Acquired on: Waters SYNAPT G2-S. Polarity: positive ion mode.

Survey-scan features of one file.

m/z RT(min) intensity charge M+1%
262.082 2.83 1.3e2 - -
185.002 2.83 1.2e2 - -
278.834 2.83 1.2e2 - -
210.948 2.83 1.1e2 - -
264.897 2.83 1.1e2 - -
194.935 2.83 1.1e2 - -
259.958 2.83 9.2e1 - -
152.980 2.85 1.8e2 - -
180.948 2.85 1.6e2 - -
414.266 2.85 1.6e2 - -
256.895 2.85 1.3e2 - -
252.144 2.85 1.3e2 - -
186.935 2.85 1.3e2 - -
272.882 2.85 1.2e2 - -
201.888 2.85 1.1e2 - -
125.964 2.85 1.1e2 - -
293.109 2.85 9.7e1 - -
158.977 2.85 8.6e1 - -
223.907 2.85 8.4e1 - -
125.107 2.85 8.2e1 - -
209.927 2.87 1.6e2 - -
258.151 2.87 1.5e2 - -
144.996 2.87 1.3e2 - -
296.845 2.87 1.2e2 - -
153.067 2.87 1.2e2 - -
313.905 2.87 1.0e2 - -
318.866 2.87 8.8e1 - -
256.900 2.88 1.4e2 - -
225.132 2.88 1.2e2 - -
299.294 2.88 1.0e2 - -
288.923 2.88 1.0e2 - -
153.959 2.88 1.0e2 - -
271.914 2.88 9.9e1 - -
242.885 2.88 9.5e1 - -
239.956 2.88 9.2e1 - -
286.923 2.88 8.4e1 - -
206.917 2.90 2.1e2 - -
337.870 2.90 1.5e2 - -
258.904 2.90 1.4e2 - -
139.963 2.92 2.2e2 - -
267.952 2.92 2.1e2 - -
191.917 2.92 2.0e2 - -
197.990 2.92 1.4e2 - -
186.923 2.92 1.2e2 - -
206.928 2.92 1.2e2 - -
195.934 2.92 1.1e2 - -
254.921 2.92 9.3e1 - -
286.889 2.92 9.1e1 - -
132.976 2.92 8.3e1 - -
186.965 2.93 1.6e2 - -
136.036 2.93 1.4e2 - -
155.154 2.93 1.1e2 - -
309.935 2.93 1.1e2 - -
114.958 2.93 9.8e1 - -
180.974 2.93 9.3e1 - -
273.894 2.93 8.7e1 - -
133.927 2.95 1.6e2 - -
195.959 2.95 1.6e2 - -
212.919 2.95 1.5e2 - -
336.865 2.95 1.4e2 - -
268.914 2.95 1.2e2 - -
218.937 2.95 1.1e2 - -
157.963 2.95 8.9e1 - -
170.978 2.98 5.1e2 - -
258.890 2.98 1.5e2 - -
158.972 2.98 1.4e2 - -
275.889 2.98 1.0e2 - -
194.909 2.98 8.8e1 - -
265.252 2.98 8.5e1 - -
117.960 2.98 8.4e1 - -
234.951 3.00 2.3e2 - -
192.962 3.00 8.3e1 - -
196.132 3.01 1.6e2 - -
257.878 3.01 9.4e1 - -
198.959 3.01 9.1e1 - -
391.286 3.03 1.5e2 - -
235.170 3.03 1.0e2 - -
258.968 3.03 1.0e2 - -
128.986 3.03 9.8e1 - -
172.951 3.03 9.2e1 - -
171.977 3.05 1.4e2 - -
193.907 3.05 1.1e2 - -
208.956 3.05 1.1e2 - -
201.886 3.05 1.1e2 - -
127.979 3.06 2.1e2 - -
185.006 3.06 1.4e2 - -
203.904 3.06 1.2e2 - -
268.923 3.06 1.0e2 - -
180.991 3.06 9.1e1 - -
144.982 3.06 8.9e1 - -
246.111 3.06 8.8e1 - -
157.974 3.06 8.4e1 - -
189.938 3.08 1.4e2 - -
272.877 3.08 1.4e2 - -
254.868 3.08 1.3e2 - -
182.987 3.08 1.1e2 - -
208.912 3.08 9.3e1 - -
188.919 3.08 9.3e1 - -
154.967 3.08 8.4e1 - -
130.160 3.10 2.0e2 - -
195.937 3.10 1.2e2 - -
184.992 3.10 9.7e1 - -
313.905 3.10 9.7e1 - -
172.951 3.10 9.2e1 - -
183.964 3.13 1.2e2 - -
224.927 3.13 9.5e1 - -
186.185 3.13 9.0e1 - -
170.914 3.13 8.7e1 - -
223.905 3.13 8.6e1 - -
257.244 3.13 8.4e1 - -
170.989 3.14 2.6e2 - -
276.907 3.14 1.8e2 - -
274.881 3.14 1.2e2 - -
264.870 3.14 1.2e2 - -
430.242 3.14 1.1e2 - -
183.194 3.14 1.1e2 - -
245.079 3.14 1.1e2 - -
299.294 3.14 9.8e1 - -
262.082 3.14 8.6e1 - -
234.933 3.14 8.3e1 - -
114.958 3.16 1.1e2 - -
172.986 3.16 1.0e2 - -
217.104 3.18 2.0e3 - -
286.891 3.18 1.3e2 - -
309.933 3.18 1.1e2 - -
158.969 3.18 9.4e1 - -
231.892 3.18 8.9e1 - -
165.982 3.19 1.4e2 - -
309.938 3.19 1.2e2 - -
136.035 3.19 1.2e2 - -
247.892 3.19 9.6e1 - -
154.933 3.21 1.7e2 - -
193.131 3.21 1.6e2 - -
183.912 3.21 1.5e2 - -
263.867 3.21 1.1e2 - -
222.960 3.21 9.4e1 - -
174.933 3.21 9.1e1 - -
248.862 3.21 8.9e1 - -
271.985 3.21 8.9e1 - -
140.966 3.23 2.0e2 - -
153.003 3.23 1.7e2 - -
259.896 3.23 1.4e2 - -
126.955 3.23 1.4e2 - -
172.942 3.23 1.2e2 - -
132.976 3.23 1.2e2 - -
208.132 3.23 1.1e2 - -
318.862 3.23 1.0e2 - -
154.990 3.24 2.0e2 - -
250.954 3.24 1.4e2 - -
208.956 3.24 1.2e2 - -
281.050 3.24 1.0e2 - -
262.864 3.24 1.0e2 - -
143.997 3.24 1.0e2 - -
157.962 3.24 9.8e1 - -
276.898 3.24 9.0e1 - -
194.935 3.27 2.5e2 - -
203.053 3.27 1.4e2 - -
291.866 3.27 9.7e1 - -
114.092 3.27 9.7e1 - -
189.003 3.27 9.5e1 - -
212.964 3.27 9.3e1 - -
203.940 3.27 9.0e1 - -
352.189 3.27 8.9e1 - -
175.969 3.29 1.8e2 - -
279.070 3.29 1.0e2 - -
252.908 3.29 1.0e2 - -
260.888 3.29 8.5e1 - -
230.959 3.29 8.5e1 - -
206.917 3.31 1.9e2 - -
279.862 3.31 1.2e2 - -
215.977 3.31 1.1e2 - -
172.955 3.31 1.1e2 - -
190.944 3.32 1.9e2 - -
240.883 3.32 1.0e2 - -
193.907 3.32 9.8e1 - -
192.139 3.34 2.1e2 - -
220.937 3.34 1.4e2 - -
264.900 3.34 1.1e2 - -
193.944 3.34 1.0e2 - -
171.014 3.34 9.1e1 - -
266.136 3.34 8.4e1 - -
139.982 3.36 2.1e2 - -
142.963 3.36 1.9e2 - -
190.996 3.36 1.6e2 - -
205.932 3.36 8.5e1 - -
133.065 3.37 2.5e2 - -
208.133 3.37 1.4e2 - -
272.878 3.37 1.3e2 - -
225.131 3.37 1.2e2 - -
189.939 3.37 9.7e1 - -
172.976 3.37 9.7e1 - -
259.892 3.39 1.6e2 - -
144.997 3.39 1.3e2 - -
204.027 3.39 1.1e2 - -
256.891 3.39 9.4e1 - -
194.939 3.42 2.2e2 - -
258.148 3.42 1.8e2 - -
158.973 3.42 1.2e2 - -
258.903 3.42 9.0e1 - -
414.264 3.42 8.8e1 - -
